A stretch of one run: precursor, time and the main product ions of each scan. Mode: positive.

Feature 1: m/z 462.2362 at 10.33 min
strong (>30%): 301.0688
medium (5-30%): 115.8975 148.0202 164.1149 174.1263 179.2272 196.0789 197.0800 350.8503

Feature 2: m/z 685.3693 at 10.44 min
strong (>30%): 685.3693
medium (5-30%): 129.0656 523.1340
weak (<5%): 162.9662 171.0753 251.1792 269.0781 269.1888 278.9724 415.2587

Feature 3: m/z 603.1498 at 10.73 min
strong (>30%): 121.0276 285.0747 295.0956 405.0961 541.1481
medium (5-30%): 153.0180 267.0657 269.0818 391.0808 415.1159

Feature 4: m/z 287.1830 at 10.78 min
strong (>30%): 287.1825
medium (5-30%): 121.0278 153.0176 161.0592
weak (<5%): 133.0636 145.1012 147.1156 214.1357 245.0426 255.2606

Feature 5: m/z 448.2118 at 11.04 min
strong (>30%): 448.2120
medium (5-30%): 165.0692 431.1833
weak (<5%): 161.0292 225.2855 232.7782 298.2003

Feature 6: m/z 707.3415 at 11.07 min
strong (>30%): 277.2161 295.2269
medium (5-30%): 181.1216 231.2093 241.1948 249.2214 259.2056 309.1897 352.2317 398.2364

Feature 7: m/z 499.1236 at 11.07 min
strong (>30%): 367.0814
medium (5-30%): 251.1246 307.0652 335.0533 349.0713 357.1892
weak (<5%): 138.9686 367.1294 426.6697

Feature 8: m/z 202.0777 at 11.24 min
strong (>30%): 143.0252
weak (<5%): 90.0679 122.8825 144.1346

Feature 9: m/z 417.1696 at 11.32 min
strong (>30%): 319.0961 417.1697
medium (5-30%): 255.0645 347.1274

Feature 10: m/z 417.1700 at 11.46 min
strong (>30%): 417.1695
medium (5-30%): 105.0692 359.1282
weak (<5%): 155.0106 304.9142 345.1158 347.1288

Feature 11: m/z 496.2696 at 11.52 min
strong (>30%): 447.2166 464.2433
medium (5-30%): 267.0651

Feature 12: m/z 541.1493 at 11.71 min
strong (>30%): 255.0650 269.0807 281.0807 383.0916 384.0994
medium (5-30%): 121.0277 401.1013 403.0792 523.1292
weak (<5%): 295.0598

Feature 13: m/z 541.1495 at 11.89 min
strong (>30%): 121.0280 255.0650 295.0965
medium (5-30%): 269.0806 415.1182 523.1393
weak (<5%): 281.0809 421.1283

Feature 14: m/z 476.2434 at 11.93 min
strong (>30%): 173.5126 476.2431
medium (5-30%): 100.6399 104.1861 173.4938

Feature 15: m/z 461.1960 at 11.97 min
strong (>30%): 461.1957
medium (5-30%): 388.6985
weak (<5%): 223.8871

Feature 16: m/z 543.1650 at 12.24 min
strong (>30%): 255.0648 281.0807
medium (5-30%): 407.1119 417.1333
weak (<5%): 255.0339 255.0967

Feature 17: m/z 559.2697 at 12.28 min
strong (>30%): 559.2680
medium (5-30%): 293.0806 319.0957 345.1117 357.1142 386.1491 387.1584 477.1896
weak (<5%): 343.0958 464.1838

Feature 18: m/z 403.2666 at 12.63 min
strong (>30%): 403.2669
weak (<5%): 221.8913 286.7491 365.1760

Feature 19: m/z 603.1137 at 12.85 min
strong (>30%): 153.0178
medium (5-30%): 301.0351 302.0437 406.1672
weak (<5%): 141.1507

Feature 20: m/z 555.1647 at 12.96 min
strong (>30%): 121.0278 269.0807 295.0964
medium (5-30%): 415.1181
weak (<5%): 264.2046 269.0477 537.1543

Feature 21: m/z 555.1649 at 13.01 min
strong (>30%): 121.0280 269.0806 295.0964
medium (5-30%): 415.1194 435.0721
weak (<5%): 137.8622 411.1740 537.1512

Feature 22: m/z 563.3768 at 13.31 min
strong (>30%): 563.3768
weak (<5%): 80.8699 204.7784

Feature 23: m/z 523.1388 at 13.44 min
strong (>30%): 269.0807 383.0914 398.1150
medium (5-30%): 255.0648 523.1397
weak (<5%): 246.2767 255.9742 388.0922 398.0546

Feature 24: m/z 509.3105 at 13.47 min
strong (>30%): 195.1378
medium (5-30%): 195.1583 255.1588
weak (<5%): 109.1010 139.0747 175.1488 175.9627 193.1571 346.0834

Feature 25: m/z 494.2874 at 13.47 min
strong (>30%): 322.2755
medium (5-30%): 98.9841 143.0115 304.2648 313.3905

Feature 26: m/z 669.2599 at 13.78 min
strong (>30%): 113.0592
medium (5-30%): 172.0306 177.9128 205.0001 231.0167 243.2298 249.0271 275.0428 329.3858 433.2258

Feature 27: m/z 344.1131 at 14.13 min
strong (>30%): 287.0423 344.1125
medium (5-30%): 88.0754 256.8549 259.0479 282.2787 298.3085 300.0496 301.0571 329.0883

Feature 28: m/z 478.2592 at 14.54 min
strong (>30%): 435.1806
medium (5-30%): 98.3035 148.5179 173.5072 435.1136 436.1849

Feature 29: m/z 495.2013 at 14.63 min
strong (>30%): 495.2011
medium (5-30%): 184.0729 309.0763 435.1788
weak (<5%): 132.0225 255.2236 308.0693

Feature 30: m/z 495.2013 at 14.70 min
strong (>30%): 495.2006
medium (5-30%): 309.0750 435.1781
weak (<5%): 184.0725 244.2556 265.1254 308.0677 371.1251

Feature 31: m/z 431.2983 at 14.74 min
strong (>30%): 431.2982
medium (5-30%): 91.0568 344.9778
weak (<5%): 99.8759

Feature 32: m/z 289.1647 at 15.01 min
strong (>30%): 83.0851 243.1740
medium (5-30%): 228.1500 271.1697

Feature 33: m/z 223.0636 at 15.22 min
strong (>30%): 173.5018 209.0118
medium (5-30%): 99.1631 121.8248 174.3652 203.2981 215.3959

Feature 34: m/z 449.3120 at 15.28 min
strong (>30%): 308.1969 374.2444
medium (5-30%): 112.9996 207.1131 392.2542 431.1677
weak (<5%): 192.7750

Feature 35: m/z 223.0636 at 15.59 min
strong (>30%): 93.0687 95.0854 118.1238 121.0998

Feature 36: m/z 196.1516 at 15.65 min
strong (>30%): 91.0569
medium (5-30%): 80.9998 81.0694 93.0362 95.0155 96.9948 107.0519
weak (<5%): 89.0413 105.0730 117.0724

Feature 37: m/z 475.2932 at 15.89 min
strong (>30%): 251.0467 307.1090 363.1723
medium (5-30%): 141.0178 299.2573
weak (<5%): 87.8798 157.2038

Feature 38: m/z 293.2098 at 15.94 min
strong (>30%): 161.0957 165.0543 179.1062 203.1061 221.1168
medium (5-30%): 175.1112 233.1536
weak (<5%): 193.1218 219.1374 262.7376

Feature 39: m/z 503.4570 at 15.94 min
strong (>30%): 123.1163 430.3678
medium (5-30%): 364.3209 430.4301 503.4588

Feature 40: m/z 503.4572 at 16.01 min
strong (>30%): 123.1162 430.3678
medium (5-30%): 299.0622 364.3215 503.4578
weak (<5%): 81.0692 83.8870 217.8545 402.3729

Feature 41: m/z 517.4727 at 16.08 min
strong (>30%): 123.1163 444.3837 517.4729
medium (5-30%): 378.3361
weak (<5%): 127.1445 173.8967 334.8385

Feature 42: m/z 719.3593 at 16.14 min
strong (>30%): 337.0230 393.0863 525.1800 581.2429
medium (5-30%): 239.0473 469.1178
weak (<5%): 174.8555

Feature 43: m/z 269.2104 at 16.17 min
strong (>30%): 226.0617 254.0565
medium (5-30%): 95.0850

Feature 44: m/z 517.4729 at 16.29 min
strong (>30%): 123.1161 444.3833 517.4730
medium (5-30%): 378.3367
weak (<5%): 81.0693

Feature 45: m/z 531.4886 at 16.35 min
strong (>30%): 123.1164 458.3998 531.4891
medium (5-30%): 388.3164 392.3518

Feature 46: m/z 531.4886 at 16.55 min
strong (>30%): 458.3999 531.4887
medium (5-30%): 123.1163 392.3518
weak (<5%): 102.9509 110.9461 174.1297

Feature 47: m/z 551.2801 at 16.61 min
strong (>30%): 551.2809
medium (5-30%): 160.9816 221.0022 301.2115 491.2576 533.2695
weak (<5%): 191.9542 202.9918 421.9775 533.3530

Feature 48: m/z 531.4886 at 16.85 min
strong (>30%): 123.1164 458.3997 531.4878
medium (5-30%): 392.3519
weak (<5%): 430.4056

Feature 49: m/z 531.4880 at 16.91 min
strong (>30%): 123.1162 458.3995 531.4880
medium (5-30%): 392.3525
weak (<5%): 81.0698 465.2989

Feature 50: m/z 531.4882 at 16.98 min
strong (>30%): 123.1161 458.3992 531.4874
medium (5-30%): 120.9305 392.3520
weak (<5%): 94.9472 248.9575 261.2601 276.0693

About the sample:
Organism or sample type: Sorghum bicolor
Instrument: Orbitrap Fusion
Sample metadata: material: root; strain: accession PI56; method: HSS T3 reversed-phase LC, positive ESI, Orbitrap Fusion
Study: Sorghum Root Metabolomics
